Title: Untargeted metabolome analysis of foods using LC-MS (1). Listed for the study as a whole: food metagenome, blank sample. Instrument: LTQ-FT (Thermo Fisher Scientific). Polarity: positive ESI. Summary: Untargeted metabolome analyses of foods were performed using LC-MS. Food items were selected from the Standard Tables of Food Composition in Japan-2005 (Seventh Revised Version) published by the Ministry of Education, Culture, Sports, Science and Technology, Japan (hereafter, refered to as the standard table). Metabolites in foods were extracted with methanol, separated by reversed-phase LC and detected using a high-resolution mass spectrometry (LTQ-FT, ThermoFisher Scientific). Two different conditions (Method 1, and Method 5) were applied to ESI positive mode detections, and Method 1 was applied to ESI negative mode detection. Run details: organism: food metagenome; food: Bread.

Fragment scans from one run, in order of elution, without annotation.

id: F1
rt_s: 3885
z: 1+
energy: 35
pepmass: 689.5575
peaks:
  366.1802: 125
  366.9038: 191
  495.7328: 55
  527.4471: 139
  542.4874: 40
  628.5938: 263
  638.3163: 42
  651.3293: 149
  670.2405: 245
  671.5546: 999

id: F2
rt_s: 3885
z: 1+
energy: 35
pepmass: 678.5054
peaks:
  279.9711: 563
  352.1569: 171
  425.4485: 574
  433.1536: 216
  450.2198: 999
  451.5425: 376
  486.1821: 186
  489.3016: 490
  525.0737: 279
  581.0293: 160
  587.4124: 279
  588.2964: 951
  591.3050: 169
  633.2762: 456
  635.1553: 306
  643.0414: 315
  643.7246: 692
  649.8339: 850

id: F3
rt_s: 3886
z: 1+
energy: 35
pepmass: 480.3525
peaks:
  444.4113: 160
  462.3773: 999

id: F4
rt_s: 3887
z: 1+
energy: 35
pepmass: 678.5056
peaks:
  389.0870: 664
  441.1648: 223
  468.4145: 212
  506.4799: 400
  640.2451: 197
  642.1719: 681
  651.2992: 999
  660.2292: 454
  669.2399: 978

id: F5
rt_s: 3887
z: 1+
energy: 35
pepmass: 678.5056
peaks:
  193.0723: 149
  193.9310: 251
  249.1661: 431
  281.9441: 416
  297.2707: 223
  307.3091: 281
  308.8619: 373
  317.2008: 159
  342.8185: 237
  364.0228: 268
  385.4039: 203
  391.0055: 194
  394.4253: 290
  449.3297: 545
  450.1112: 520
  459.4300: 908
  469.3760: 335
  506.5461: 159
  515.4656: 205
  542.5782: 589
  563.0782: 203
  589.0073: 340
  597.3763: 713
  606.8785: 426
  633.5125: 148
  643.2673: 999
  653.5643: 430
  661.6259: 485

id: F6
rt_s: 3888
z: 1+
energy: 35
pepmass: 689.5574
peaks:
  316.2307: 388
  317.7071: 735
  320.0413: 149
  376.7211: 258
  391.0449: 104
  413.7225: 604
  426.1110: 83
  437.3034: 303
  484.8610: 134
  509.3254: 394
  520.1415: 117
  527.4493: 365
  569.4827: 292
  574.4593: 412
  577.9916: 120
  578.7479: 64
  591.1236: 713
  620.4276: 322
  645.2346: 158
  648.0245: 297
  661.2342: 425
  671.1412: 999
  671.8851: 644
  673.6080: 104

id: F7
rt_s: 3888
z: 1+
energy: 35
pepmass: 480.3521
peaks:
  342.3138: 44
  444.3382: 162
  462.3752: 999

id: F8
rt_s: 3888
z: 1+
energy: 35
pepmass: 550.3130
peaks:
  184.1507: 285
  215.0088: 53
  280.9570: 53
  348.3978: 40
  385.4427: 61
  450.4765: 55
  465.5070: 92
  473.4600: 133
  475.5389: 99
  479.0458: 55
  514.4472: 127
  516.2714: 68
  532.2746: 999

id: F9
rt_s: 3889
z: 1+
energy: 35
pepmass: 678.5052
peaks:
  261.1271: 106
  304.0836: 267
  312.9958: 48
  316.3062: 243
  415.2393: 89
  417.0551: 75
  422.2986: 60
  450.3931: 191
  468.4567: 164
  494.5304: 204
  496.7009: 73
  510.2263: 75
  540.8181: 63
  597.3135: 74
  598.4930: 113
  616.3412: 539
  620.4914: 70
  628.8010: 129
  642.2766: 98
  657.0916: 105
  659.8701: 999
  660.5416: 535

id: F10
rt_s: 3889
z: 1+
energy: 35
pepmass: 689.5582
peaks:
  264.9816: 41
  287.2787: 66
  309.2303: 143
  347.0545: 86
  383.2960: 83
  443.3386: 179
  462.0546: 87
  527.2975: 84
  577.3701: 52
  597.4261: 64
  630.6597: 78
  671.5482: 999

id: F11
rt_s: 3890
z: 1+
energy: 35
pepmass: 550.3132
peaks:
  184.0455: 58
  450.3469: 41
  473.3362: 111
  532.3620: 999
  535.5385: 42

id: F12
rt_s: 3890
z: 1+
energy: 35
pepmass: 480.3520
peaks:
  444.3512: 65
  445.4008: 115
  462.3452: 276
  463.4568: 999

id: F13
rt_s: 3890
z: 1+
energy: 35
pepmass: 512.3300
peaks:
  184.0052: 95
  493.9366: 128
  494.5402: 999

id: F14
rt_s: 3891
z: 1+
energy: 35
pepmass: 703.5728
peaks:
  343.6976: 46
  658.2045: 40
  660.4377: 40
  668.5733: 43
  685.5473: 999
  686.4986: 477
  696.2357: 63

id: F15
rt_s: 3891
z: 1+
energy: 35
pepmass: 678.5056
peaks:
  196.8281: 262
  303.7673: 166
  306.8135: 118
  316.3437: 885
  369.2085: 312
  383.3696: 154
  411.4882: 127
  422.0780: 402
  429.2811: 198
  452.6812: 178
  463.3940: 189
  515.5729: 95
  517.6025: 201
  550.5350: 222
  578.5229: 95
  580.0329: 201
  588.4146: 437
  590.3591: 97
  624.8779: 142
  628.5833: 373
  631.7637: 683
  641.9131: 147
  643.4788: 329
  644.1587: 999
  648.5593: 386
  659.7289: 653
  660.6000: 393
  663.2732: 225

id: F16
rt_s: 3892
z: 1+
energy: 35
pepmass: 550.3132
peaks:
  184.0717: 206
  473.1974: 89
  512.0506: 43
  514.4348: 89
  516.3481: 129
  532.4315: 999

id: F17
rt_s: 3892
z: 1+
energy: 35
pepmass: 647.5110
peaks:
  184.0889: 999
  309.2026: 142
  329.4005: 124
  367.1156: 98
  368.4330: 181
  369.2890: 202
  403.4465: 166
  416.8555: 61
  467.3057: 95
  473.3535: 259
  474.3149: 144
  480.3801: 159
  488.8261: 72
  491.5594: 43
  529.8941: 63
  531.4293: 64
  541.2952: 119
  551.2917: 166
  559.6660: 90
  573.0574: 202
  575.2722: 52
  575.8836: 106
  585.6418: 73
  590.4099: 280
  603.7437: 64
  615.1555: 421
  629.4232: 787
  630.4117: 181

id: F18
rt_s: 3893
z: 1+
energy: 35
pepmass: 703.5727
peaks:
  530.3560: 90
  571.6793: 72
  626.0516: 57
  646.4262: 82
  670.1459: 89
  685.5533: 999
  686.6555: 358

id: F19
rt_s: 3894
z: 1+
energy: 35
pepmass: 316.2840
peaks:
  263.3275: 44
  281.2181: 648
  299.2268: 999

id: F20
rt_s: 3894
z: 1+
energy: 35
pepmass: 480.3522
peaks:
  343.3405: 44
  444.7601: 52
  445.4979: 234
  463.3958: 999

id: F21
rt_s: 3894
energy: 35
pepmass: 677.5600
peaks:
  389.1031: 69
  459.2327: 60
  469.3036: 72
  506.4188: 301
  508.9823: 172
  515.1233: 752
  519.0180: 372
  527.6982: 163
  555.7086: 48
  557.4600: 86
  575.4052: 61
  576.9713: 91
  589.3873: 101
  631.5071: 231
  633.3493: 48
  635.9818: 72
  639.4996: 277
  641.0497: 48
  654.0165: 256
  659.2147: 999
  660.0030: 426

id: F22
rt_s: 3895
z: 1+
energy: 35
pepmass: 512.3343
peaks:
  183.9345: 120
  494.3710: 999

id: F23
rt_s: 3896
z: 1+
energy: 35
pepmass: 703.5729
peaks:
  457.9807: 40
  606.8780: 48
  626.5617: 57
  653.9910: 40
  685.5748: 999
  686.6276: 652
  689.6089: 58

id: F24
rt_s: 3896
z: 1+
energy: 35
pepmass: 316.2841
peaks:
  264.2979: 58
  281.2642: 677
  299.2345: 999

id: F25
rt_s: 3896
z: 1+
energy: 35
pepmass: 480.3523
peaks:
  445.4865: 188
  462.4094: 594
  463.3904: 999

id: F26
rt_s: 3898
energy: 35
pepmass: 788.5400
peaks:
  603.5544: 999

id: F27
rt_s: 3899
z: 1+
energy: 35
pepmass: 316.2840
peaks:
  281.3128: 624
  299.3268: 999

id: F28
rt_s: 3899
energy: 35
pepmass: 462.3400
peaks:
  426.3438: 242
  444.3756: 999

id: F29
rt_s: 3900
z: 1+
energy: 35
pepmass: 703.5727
peaks:
  552.3625: 79
  613.7939: 42
  626.4947: 62
  684.8388: 41
  685.5500: 999

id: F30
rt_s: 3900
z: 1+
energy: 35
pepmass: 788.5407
peaks:
  601.8165: 60
  603.4656: 999
  777.6188: 43

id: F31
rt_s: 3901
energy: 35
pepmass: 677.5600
peaks:
  334.9687: 51
  387.4033: 319
  397.2274: 107
  399.4675: 56
  412.4541: 200
  415.4688: 56
  441.1109: 46
  459.1353: 41
  488.1716: 53
  508.5515: 144
  513.2502: 112
  515.3832: 83
  524.0336: 123
  563.0246: 176
  566.4790: 171
  579.1896: 61
  613.2387: 101
  615.1356: 107
  631.3514: 190
  640.3636: 99
  641.4594: 206
  659.1166: 58
  660.1846: 46
  665.2041: 139
  666.1954: 999

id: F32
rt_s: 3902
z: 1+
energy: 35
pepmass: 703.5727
peaks:
  380.7167: 55
  617.4944: 41
  626.4092: 49
  685.4785: 999

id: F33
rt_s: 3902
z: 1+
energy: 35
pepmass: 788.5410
peaks:
  603.6292: 999

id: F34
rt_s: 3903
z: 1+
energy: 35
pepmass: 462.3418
peaks:
  426.3421: 188
  444.3468: 999

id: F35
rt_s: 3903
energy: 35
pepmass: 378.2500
peaks:
  119.0455: 61
  120.8341: 51
  135.1364: 55
  139.1759: 125
  160.9008: 52
  163.0793: 67
  204.1234: 53
  217.0244: 148
  223.0856: 61
  235.2076: 61
  248.1389: 63
  249.0908: 56
  258.0956: 58
  288.2694: 66
  289.0085: 133
  291.2066: 117
  292.9369: 59
  313.1903: 80
  321.2570: 60
  329.2105: 85
  343.0702: 175
  359.3777: 163
  360.1449: 999
  361.1307: 333

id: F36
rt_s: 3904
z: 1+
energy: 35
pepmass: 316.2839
peaks:
  280.3073: 571
  298.3003: 999
  299.1957: 56

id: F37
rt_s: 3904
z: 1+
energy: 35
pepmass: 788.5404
peaks:
  603.9336: 222
  604.6794: 999
  691.1690: 49
  737.0239: 55
  757.1795: 57
  762.6340: 102
  771.1767: 76

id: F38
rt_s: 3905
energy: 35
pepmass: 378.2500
peaks:
  121.0995: 71
  144.9714: 209
  149.0074: 154
  169.0014: 88
  173.1123: 111
  179.1061: 160
  180.9576: 98
  189.0996: 94
  195.2332: 220
  196.0563: 89
  199.1734: 110
  207.1800: 98
  219.1748: 122
  247.9853: 115
  257.0553: 135
  263.2044: 72
  277.1835: 119
  291.2426: 74
  307.0611: 169
  308.3211: 162
  309.0910: 128
  328.9911: 131
  336.8000: 111
  342.7006: 806
  346.8919: 169
  360.0110: 999
  361.0992: 633
  369.2246: 192

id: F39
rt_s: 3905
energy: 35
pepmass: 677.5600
peaks:
  281.0059: 763
  299.2715: 488
  337.1698: 946
  513.8309: 393
  551.6143: 999
  615.8680: 999
  618.4414: 551
  659.4308: 394

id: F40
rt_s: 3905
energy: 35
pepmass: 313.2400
peaks:
  181.1225: 56
  182.9069: 112
  185.2259: 41
  267.1229: 49
  272.1545: 63
  277.0533: 254
  295.1153: 999

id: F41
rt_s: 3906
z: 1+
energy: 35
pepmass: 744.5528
peaks:
  331.8272: 61
  426.3117: 46
  472.1873: 47
  517.0469: 55
  603.5825: 999
  621.4235: 54
  630.7397: 80
  669.9352: 96
  687.0383: 134
  710.2208: 260
  726.2524: 172
  727.3476: 42

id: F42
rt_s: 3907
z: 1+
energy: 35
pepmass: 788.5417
peaks:
  444.2503: 251
  603.2704: 71
  604.6069: 999
  627.5253: 77
  714.6326: 75
  716.0493: 233
  772.5905: 75
  773.7041: 547

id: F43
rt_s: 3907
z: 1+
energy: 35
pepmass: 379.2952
peaks:
  245.2031: 144
  263.2639: 130
  273.1981: 55
  290.2502: 126
  326.2982: 61
  343.2453: 80
  344.3218: 615
  350.8923: 40
  361.3078: 999
  362.3890: 482
  370.0982: 56

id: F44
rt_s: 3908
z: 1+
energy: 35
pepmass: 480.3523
peaks:
  444.3434: 151
  462.3793: 999

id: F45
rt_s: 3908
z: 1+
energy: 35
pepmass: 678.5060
peaks:
  246.2914: 178
  310.7477: 110
  330.2325: 447
  346.3621: 120
  397.2615: 205
  419.0899: 58
  437.2502: 117
  450.6608: 191
  455.4519: 87
  462.3033: 244
  465.4165: 100
  479.4388: 161
  496.0847: 110
  514.5562: 132
  517.3611: 369
  562.3908: 151
  573.1470: 229
  598.2637: 188
  622.8311: 370
  623.5342: 310
  634.1458: 318
  640.7728: 847
  643.6313: 486
  651.2513: 260
  660.4509: 102
  661.7277: 244
  662.4329: 999

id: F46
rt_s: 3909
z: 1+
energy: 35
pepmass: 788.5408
peaks:
  456.3843: 69
  524.7169: 40
  586.2719: 53
  603.8638: 675
  604.7209: 999
  620.8190: 55
  691.3316: 62
  699.6136: 82
  753.6064: 59
  763.4822: 57
  771.8230: 90

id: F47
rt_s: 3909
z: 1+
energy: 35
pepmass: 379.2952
peaks:
  194.0633: 49
  227.1927: 45
  245.2481: 109
  255.1796: 52
  263.2806: 80
  361.3055: 999
  362.2859: 527

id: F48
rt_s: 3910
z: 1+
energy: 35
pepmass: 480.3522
peaks:
  342.3669: 48
  444.3994: 143
  462.3806: 999

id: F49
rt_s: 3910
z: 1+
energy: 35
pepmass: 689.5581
peaks:
  347.2784: 170
  527.5737: 818
  562.5551: 355
  591.3503: 205
  629.3336: 196
  671.3687: 874
  674.3447: 999

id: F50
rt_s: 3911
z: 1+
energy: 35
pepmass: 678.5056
peaks:
  397.6545: 172
  411.1164: 154
  423.4662: 506
  425.2856: 183
  449.1152: 313
  469.4221: 374
  496.8707: 96
  507.6671: 174
  520.4868: 255
  532.4133: 135
  548.8671: 731
  555.5479: 219
  561.5270: 154
  605.2433: 256
  617.9397: 814
  643.1188: 524
  660.7748: 999
  661.4583: 829

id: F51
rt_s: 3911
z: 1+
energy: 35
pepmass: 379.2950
peaks:
  195.0163: 40
  245.1934: 67
  247.0526: 41
  263.1259: 47
  271.2943: 78
  334.3326: 55
  343.8764: 290
  361.3518: 999
  362.3608: 512
